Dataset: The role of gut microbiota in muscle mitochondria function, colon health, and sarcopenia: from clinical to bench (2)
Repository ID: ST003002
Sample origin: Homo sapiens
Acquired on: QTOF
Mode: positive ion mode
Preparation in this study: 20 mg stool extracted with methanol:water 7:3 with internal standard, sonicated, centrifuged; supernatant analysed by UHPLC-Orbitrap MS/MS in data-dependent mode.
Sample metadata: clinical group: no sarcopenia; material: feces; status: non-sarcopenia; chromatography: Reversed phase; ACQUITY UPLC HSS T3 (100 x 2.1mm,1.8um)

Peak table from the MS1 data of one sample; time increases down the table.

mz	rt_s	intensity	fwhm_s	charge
227.1	251	5.1e2	13	-
197.2	251	3.7e2	8	-
160.0	251	3.3e2	9	-
255.2	252	5.1e2	10	-
314.2	252	3.4e2	3	-
137.1	252	3.3e2	8	-
85.1	252	3.1e2	2	-
355.1	252	3.0e2	2	-
445.3	252	9.8e2	3	-
312.1	252	8.3e2	3	-
425.1	252	8.2e2	3	-
447.8	252	7.2e2	2	-
237.1	252	7.0e2	20	-
239.1	252	6.5e2	13	-
872.5	252	5.4e2	2	-
395.2	252	5.1e2	16	-
175.0	252	4.5e2	9	-
100.1	252	3.6e2	9	-
445.8	252	3.5e2	2	-
213.1	252	3.5e2	12	-
177.9	252	3.1e2	7	-
108.0	252	2.9e2	11	-
295.2	253	9.6e2	28	-
127.1	253	4.5e2	15	-
638.8	253	4.1e2	2	-
123.1	253	4.0e2	13	-
72.0	253	3.1e2	8	-
319.2	253	3.0e2	23	-
628.9	253	1.5e3	4	-
631.4	253	1.4e3	4	-
489.8	253	1.2e3	3	-
293.1	253	7.0e2	26	-
956.6	253	6.3e2	2	-
490.3	253	5.8e2	2	-
263.0	253	3.7e2	17	-
487.3	254	1.4e3	3	-
181.1	254	9.2e2	6	-
163.1	254	8.5e2	3	-
487.8	254	6.8e2	2	-
633.3	254	6.6e2	4	-
211.1	254	5.2e2	14	-
633.8	254	4.0e2	3	-
311.1	254	3.4e2	10	-
81.1	254	4.8e2	5	-
492.3	254	3.6e2	2	-
137.0	254	2.2e2	4	-
100.0	255	4.8e2	83	-
241.1	255	4.5e2	4	-
293.2	255	4.4e2	2	-
467.3	256	6.6e2	2	-
655.9	256	5.6e2	3	-
469.8	256	5.3e2	2	-
81.1	256	5.2e2	7	-
297.2	256	4.4e2	8	-
83.0	256	4.2e2	33	-
158.0	256	3.6e2	5	-
434.2	256	1.0e3	4	-
655.3	256	7.1e2	4	-
299.0	256	6.1e2	3	-
141.0	256	5.7e2	4	-
916.6	256	4.5e2	2	-
382.3	256	3.6e2	3	-
511.8	257	7.6e2	3	-
660.9	257	4.7e2	3	-
265.1	257	4.3e2	12	-
309.2	257	2.4e2	4	-
312.1	257	9.5e2	3	-
509.3	257	8.3e2	3	-
509.8	257	4.9e2	2	-
223.1	257	4.9e2	24	-
1000.6	257	3.3e2	2	-
374.3	258	6.1e2	3	-
339.1	258	5.5e2	9	-
677.9	258	5.8e2	4	-
468.2	258	1.4e3	7	-
677.4	258	9.8e2	4	1
491.8	258	5.6e2	2	-
683.4	258	5.1e2	2	-
297.2	258	3.6e2	5	-
241.1	258	3.3e2	4	-
72.9	258	2.8e2	3	-
489.3	259	6.4e2	2	-
531.3	260	5.9e2	2	-
277.1	260	5.0e2	15	-
699.9	260	7.0e2	4	-
533.8	260	6.0e2	2	-
705.4	260	3.9e2	3	-
707.4	260	3.5e2	2	-
405.2	260	3.4e2	4	-
277.1	260	3.0e2	7	-
704.9	261	8.1e2	3	-
264.1	261	5.0e2	7	-
245.1	261	3.9e2	6	-
699.4	261	1.2e3	4	-
83.1	261	5.6e2	9	-
145.0	261	3.1e2	3	-
101.1	262	6.7e2	7	-
201.1	262	5.6e2	8	-
55.1	262	5.1e2	9	-
469.3	262	4.3e2	7	-
721.9	262	7.2e2	4	-
511.3	262	5.7e2	2	-
513.8	262	4.8e2	2	-
721.4	263	1.1e3	4	-
434.2	263	8.6e2	4	-
726.9	263	5.8e2	4	-
553.3	263	5.2e2	2	-
555.8	263	4.8e2	2	-
343.1	263	3.9e2	4	-
383.1	263	1.1e3	3	-
359.2	263	1.0e3	3	-
57.1	263	5.3e2	7	-
130.2	263	3.8e2	7	-
729.4	263	3.5e2	2	-
425.1	264	3.4e2	2	-
743.4	265	1.1e3	3	-
470.3	265	5.4e2	4	-
535.8	265	4.9e2	2	-
749.4	265	4.8e2	3	-
211.1	265	4.3e2	19	-
748.9	265	5.6e2	3	-
303.0	265	4.2e2	2	-
297.2	265	2.8e2	5	-
743.9	266	6.1e2	4	-
99.0	266	2.8e2	4	-
361.2	266	8.4e2	3	-
182.1	266	6.2e2	6	-
361.1	267	1.0e3	3	-
770.9	267	4.8e2	4	-
765.9	267	4.4e2	3	-
765.4	267	8.7e2	4	-
771.4	267	3.9e2	4	-
513.0	267	3.5e2	2	-
350.3	268	5.4e2	3	-
514.6	268	4.9e2	3	-
330.2	268	3.6e2	3	-
162.1	268	5.2e2	3	-
555.4	268	4.0e2	2	-
275.1	269	1.4e3	3	-
135.1	269	6.9e2	3	-
472.3	269	6.3e2	2	-
792.9	269	5.3e2	3	-
495.3	269	4.7e2	2	-
527.7	269	4.5e2	3	-
531.0	269	3.7e2	3	-
528.0	269	3.6e2	2	-
176.1	269	8.5e2	4	-
787.4	269	8.1e2	4	-
529.3	269	6.3e2	4	-
787.9	269	5.1e2	3	-
529.6	269	4.8e2	3	-
258.1	269	3.9e2	2	-
793.4	269	3.7e2	2	-
310.2	270	6.6e2	9	-
306.3	270	4.5e2	2	-
103.0	270	3.9e2	27	-
210.1	270	6.5e2	9	-
277.1	270	3.3e2	3	-
225.1	271	6.2e2	5	-
868.5	271	5.2e2	2	-
265.1	271	5.1e2	5	-
809.9	271	4.0e2	3	-
544.0	271	6.8e2	4	-
809.4	271	6.1e2	3	-
542.7	271	5.1e2	4	-
542.3	271	4.9e2	4	-
545.6	271	4.7e2	2	-
815.0	271	4.3e2	3	-
333.2	271	3.7e2	8	-
607.3	271	3.4e2	9	-
815.5	271	3.3e2	3	-
611.3	271	2.7e2	4	-
544.3	272	6.3e2	3	-
325.2	272	4.2e2	9	-
175.0	272	2.7e2	3	-
387.1	273	9.2e2	3	-
558.7	273	7.6e2	4	-
557.0	273	6.6e2	4	-
560.3	273	3.2e2	2	-
321.2	273	3.1e2	2	-
829.5	273	1.3e3	4	-
331.2	273	1.1e3	3	-
559.0	273	6.1e2	5	-
557.3	273	5.4e2	3	-
559.3	273	4.6e2	2	-
832.0	273	4.3e2	2	-
831.5	273	4.2e2	3	-
213.1	273	4.1e2	8	-
365.2	273	3.9e2	4	-
837.0	273	3.5e2	2	-
294.1	273	3.5e2	2	-
279.2	274	4.3e2	12	-
571.7	274	7.9e2	3	-
574.0	274	3.9e2	2	-
351.2	274	3.7e2	4	-
293.1	274	3.4e2	8	-
108.0	274	2.9e2	7	-
575.3	274	2.8e2	2	-
851.0	275	1.3e3	4	1
851.5	275	1.1e3	3	-
573.3	275	8.7e2	3	-
573.7	275	6.6e2	5	-
572.0	275	5.4e2	5	-
575.0	275	3.6e2	2	-
853.5	275	3.2e2	2	-
849.0	275	1.4e3	4	-
301.1	275	6.0e2	3	-
151.1	275	5.2e2	2	-
332.2	275	3.3e2	9	-
305.2	276	6.8e2	5	-
355.1	276	4.1e2	4	-
873.0	276	9.0e2	4	1
588.0	276	6.2e2	5	-
586.4	276	5.2e2	3	-
81.1	276	3.7e2	8	-
323.2	276	3.0e2	8	-
301.2	276	2.6e2	2	-
303.2	277	1.3e3	3	-
870.5	277	1.3e3	3	1
871.0	277	9.5e2	3	-
706.5	277	8.9e2	4	1
873.5	277	8.5e2	4	-
588.3	277	6.3e2	2	-
133.1	277	5.0e2	3	-
179.1	277	2.9e2	3	-
151.1	277	1.0e3	3	-
224.2	277	5.4e2	3	-
245.1	277	5.3e2	3	-
586.7	277	5.0e2	6	-
281.2	277	4.3e2	10	-
180.1	277	4.2e2	3	-
227.1	277	3.3e2	3	-
199.1	277	3.0e2	5	-
893.0	278	7.2e2	4	-
602.7	278	5.8e2	3	-
349.2	278	4.5e2	6	-
239.1	278	2.7e2	4	-
892.5	278	7.2e2	4	1
895.0	278	5.9e2	4	-
895.5	278	5.2e2	6	-
601.0	278	5.0e2	5	-
277.1	278	3.2e2	6	-
197.1	278	3.2e2	8	-
623.3	279	1.0e3	4	1
369.1	279	7.5e2	3	-
309.2	279	5.8e2	14	-
367.2	279	5.3e2	9	-
603.0	279	5.2e2	7	-
601.4	279	4.8e2	6	-
255.2	279	3.8e2	10	-
267.2	279	3.8e2	8	-
87.0	279	3.6e2	15	-
241.1	279	3.5e2	5	-
175.0	279	3.2e2	5	-
158.0	279	3.0e2	7	-
335.2	280	8.0e2	2	-
357.1	280	7.4e2	2	-
914.6	280	5.4e2	4	-
917.0	280	5.2e2	5	-
915.1	280	5.1e2	5	-
617.7	280	4.6e2	3	-
615.7	280	3.8e2	3	-
917.5	280	5.6e2	4	-
205.1	281	1.1e3	3	-
127.0	281	4.8e2	4	-
937.1	281	2.7e2	2	-
183.1	281	1.3e3	3	-
616.3	282	8.9e2	7	-
155.0	282	5.2e2	2	-
632.2	282	2.6e2	4	-
629.3	283	1.2e3	6	1
631.3	283	8.1e2	6	-
315.1	283	3.9e2	4	-
633.3	283	3.6e2	4	-
316.1	283	3.2e2	4	-
617.3	284	1.3e3	5	1
267.1	284	2.6e2	2	-
319.2	285	1.5e3	4	-
341.1	285	6.8e2	2	-
625.4	286	1.0e3	5	1
589.3	286	3.6e2	9	-
624.3	287	2.7e2	3	-
343.2	288	7.4e2	3	-
321.2	288	1.4e3	2	1
446.2	289	5.8e2	5	-
83.0	289	4.1e2	33	-
301.1	289	3.1e2	2	-
418.2	290	3.6e2	8	-
251.1	290	3.3e2	3	-
349.2	290	5.4e2	8	-
312.2	290	5.4e2	4	-
199.1	290	2.6e2	4	-
95.1	291	3.2e2	9	-
251.2	291	4.4e2	9	-
573.2	292	3.4e2	6	-
113.1	292	3.1e2	3	-
207.2	293	5.2e2	9	-
307.2	293	3.3e2	6	-
389.2	293	6.8e2	6	-
181.1	293	5.1e2	31	-
81.1	293	2.9e2	4	-
335.2	294	1.3e3	7	-
300.2	294	4.9e2	8	-
186.1	294	4.7e2	60	-
277.1	294	3.4e2	3	-
103.0	295	2.9e2	13	-
351.2	295	2.8e2	3	-
209.1	296	1.1e3	3	-
301.2	296	9.0e2	3	-
232.1	296	5.2e2	3	-
403.2	296	4.7e2	2	-
240.1	296	4.3e2	2	-
309.2	297	6.5e2	4	-
607.3	297	4.5e2	12	-
221.1	298	3.5e2	11	-
261.1	298	3.3e2	24	-
176.1	298	1.4e3	3	-
158.0	298	3.2e2	6	-
281.2	298	2.6e2	8	-
309.2	299	5.7e2	3	-
336.2	299	5.2e2	4	-
279.2	299	4.1e2	22	-
307.2	299	4.4e2	8	-
251.2	299	3.7e2	6	-
95.1	299	3.5e2	9	-
225.1	300	6.4e2	24	-
113.1	300	4.6e2	12	-
253.2	300	3.0e2	3	-
207.2	301	4.8e2	6	-
211.1	301	3.8e2	14	-
223.1	301	2.9e2	5	-
623.3	301	1.1e3	11	1
235.1	301	6.5e2	34	-
253.1	301	5.2e2	55	-
337.2	301	3.2e2	11	-
193.1	301	3.2e2	13	-
400.3	302	9.9e2	4	-
81.1	302	4.3e2	4	-
239.2	302	3.3e2	7	-
283.2	302	2.9e2	4	-
396.3	302	1.5e3	4	-
353.1	302	9.3e2	3	-
127.1	302	3.7e2	13	-
281.2	302	3.6e2	3	-
195.1	303	7.9e2	26	-
85.0	303	6.6e2	6	-
233.1	303	4.7e2	2	-
363.2	303	3.5e2	5	-
85.1	303	2.7e2	3	-
159.0	304	6.6e2	39	-
251.2	304	4.4e2	4	-
333.2	305	8.0e2	3	-
307.2	305	4.0e2	3	-
281.2	305	3.6e2	3	-
243.2	306	5.6e2	2	-
251.2	306	5.5e2	5	-
347.2	306	4.1e2	17	-
381.3	306	7.7e2	3	-
545.3	306	4.6e2	10	-
325.2	306	4.0e2	14	-
213.1	307	5.7e2	21	-
342.2	307	4.9e2	59	-
207.2	307	4.5e2	5	-
452.3	307	3.6e2	7	-
547.3	307	3.4e2	2	-
265.1	307	5.3e2	45	-
314.2	307	3.7e2	3	-
494.3	308	4.7e2	2	-
100.0	308	3.7e2	31	-
114.1	308	9.1e2	3	-
98.1	308	9.0e2	4	-
635.2	308	7.9e2	2	-
242.1	308	5.6e2	3	-
543.3	309	6.5e2	6	1
345.1	309	5.9e2	3	-
325.2	309	4.3e2	7	-
349.2	309	5.4e2	16	-
146.1	309	5.1e2	3	-
605.3	310	9.7e2	4	-
607.3	310	7.2e2	3	-
85.1	310	3.1e2	8	-
283.2	310	3.0e2	4	-
251.2	310	5.4e2	7	-
609.4	311	5.6e2	3	-
108.0	311	3.2e2	15	-
269.2	311	2.9e2	11	-
385.2	311	1.6e3	3	-
233.1	311	6.4e2	2	-
339.0	311	4.6e2	28	-
352.3	311	4.0e2	2	-
207.2	311	3.5e2	2	-
300.2	311	2.9e2	10	-
349.2	312	5.1e2	32	-
363.2	312	4.9e2	9	-
81.0	312	4.5e2	11	-
333.2	312	9.6e2	3	-
307.2	312	8.5e2	10	-
387.2	312	5.0e2	2	-
113.1	313	4.0e2	8	-
388.1	313	3.2e2	3	-
